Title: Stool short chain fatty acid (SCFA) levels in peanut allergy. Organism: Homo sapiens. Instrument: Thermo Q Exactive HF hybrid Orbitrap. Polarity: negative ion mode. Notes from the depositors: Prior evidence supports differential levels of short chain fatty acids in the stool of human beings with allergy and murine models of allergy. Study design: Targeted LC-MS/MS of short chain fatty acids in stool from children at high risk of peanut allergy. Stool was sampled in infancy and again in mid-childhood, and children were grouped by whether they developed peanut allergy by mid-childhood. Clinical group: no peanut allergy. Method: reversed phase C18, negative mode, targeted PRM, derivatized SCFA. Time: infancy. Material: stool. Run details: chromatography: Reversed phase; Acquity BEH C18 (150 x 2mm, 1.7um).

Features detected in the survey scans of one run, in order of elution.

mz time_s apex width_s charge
173.058 637 5.2e4 4 -
275.012 638 1.1e5 23 -
343.128 638 7.5e4 13 -
334.117 638 6.3e4 2 -
255.110 638 6.2e4 11 -
319.143 638 4.8e4 2 -
210.052 639 6.0e4 8 -
254.090 641 5.2e4 1 -
358.127 641 6.2e4 8 -
268.106 641 6.2e4 25 -
172.072 641 5.8e4 3 -
174.050 641 5.7e4 8 -
227.057 641 5.5e4 11 -
318.111 641 5.2e4 3 -
367.128 641 5.0e4 2 -
281.090 641 5.1e4 9 -
233.155 641 5.0e4 9 -
269.090 641 4.9e4 6 -
352.128 641 6.7e4 17 -
329.137 641 6.7e4 21 -
180.088 641 6.6e4 7 -
163.025 641 6.2e4 6 -
319.107 641 5.1e4 3 -
154.025 641 5.0e4 3 -
214.092 641 4.8e4 4 -
221.087 641 4.8e4 2 -
471.243 642 9.9e4 5 -
168.056 642 6.8e4 3 -
159.050 642 5.1e4 4 -
185.057 642 7.4e4 7 -
261.090 642 6.6e4 5 -
254.069 642 6.5e4 10 -
319.143 642 6.0e4 8 -
175.081 642 6.0e4 14 -
356.148 642 5.8e4 7 -
161.065 642 5.7e4 13 -
317.127 642 5.7e4 9 -
315.133 642 5.5e4 7 -
184.028 642 5.3e4 14 -
245.068 642 5.2e4 7 -
377.149 642 5.1e4 2 -
187.073 643 2.1e5 9 -
293.101 643 8.2e4 27 -
246.063 643 7.8e4 19 -
174.030 643 7.5e4 8 -
180.052 643 6.8e4 10 -
282.100 643 6.6e4 10 -
173.058 643 6.5e4 4 -
285.122 643 6.3e4 6 -
381.143 643 6.0e4 3 -
177.066 643 5.8e4 9 -
332.138 643 5.6e4 10 -
203.105 643 5.5e4 8 -
311.101 643 5.3e4 3 -
349.117 643 5.3e4 17 -
341.112 643 5.2e4 6 -
212.983 643 5.2e4 5 -
190.038 643 4.8e4 10 -
323.101 643 4.7e4 4 -
277.085 643 4.7e4 4 -
170.035 644 6.4e4 7 -
344.148 644 5.4e4 3 -
250.120 645 7.7e4 4 -
221.087 645 5.1e4 3 -
198.067 646 6.1e4 3 -
380.159 646 4.6e4 6 -
319.106 647 4.7e4 4 -
234.052 648 6.2e4 5 -
299.090 648 6.2e4 6 -
326.101 648 4.7e4 2 -
311.101 648 4.6e4 3 -
174.030 648 7.1e4 5 -
284.104 648 5.7e4 3 -
329.137 648 5.3e4 2 -
285.122 648 4.8e4 4 -
151.025 648 4.7e4 8 -
241.050 648 4.7e4 3 -
226.966 649 6.2e4 18 -
248.961 650 7.0e4 23 -
199.083 650 4.9e4 4 -
190.109 650 4.6e4 3 -
161.065 651 5.4e4 3 -
172.072 651 5.3e4 6 -
160.975 651 6.0e4 23 -
251.093 651 5.2e4 4 -
319.143 652 4.9e4 2 -
173.058 652 4.9e4 4 -
212.983 652 4.7e4 3 -
174.030 652 7.1e4 7 -
189.041 653 1.7e5 10 -
156.041 653 8.6e4 5 -
300.111 653 6.9e4 3 -
198.052 653 6.2e4 11 -
261.074 653 5.6e4 8 -
320.138 653 5.6e4 9 -
231.108 653 5.0e4 5 -
329.137 653 7.1e4 4 -
343.128 653 6.5e4 5 -
344.148 653 6.4e4 8 -
156.077 653 6.2e4 9 -
290.101 653 5.2e4 6 -
279.121 653 5.0e4 5 -
167.093 653 4.8e4 4 -
299.090 654 6.6e4 3 -
328.153 654 5.9e4 3 -
315.133 654 5.7e4 6 -
180.088 654 5.6e4 9 -
227.057 654 4.7e4 5 -
358.127 654 4.7e4 8 -
220.092 654 4.7e4 3 -
185.058 654 8.9e4 14 -
233.155 654 4.7e4 12 -
250.120 655 6.7e4 5 -
200.083 655 6.4e4 5 -
226.966 656 6.3e4 3 -
161.071 657 6.0e4 3 -
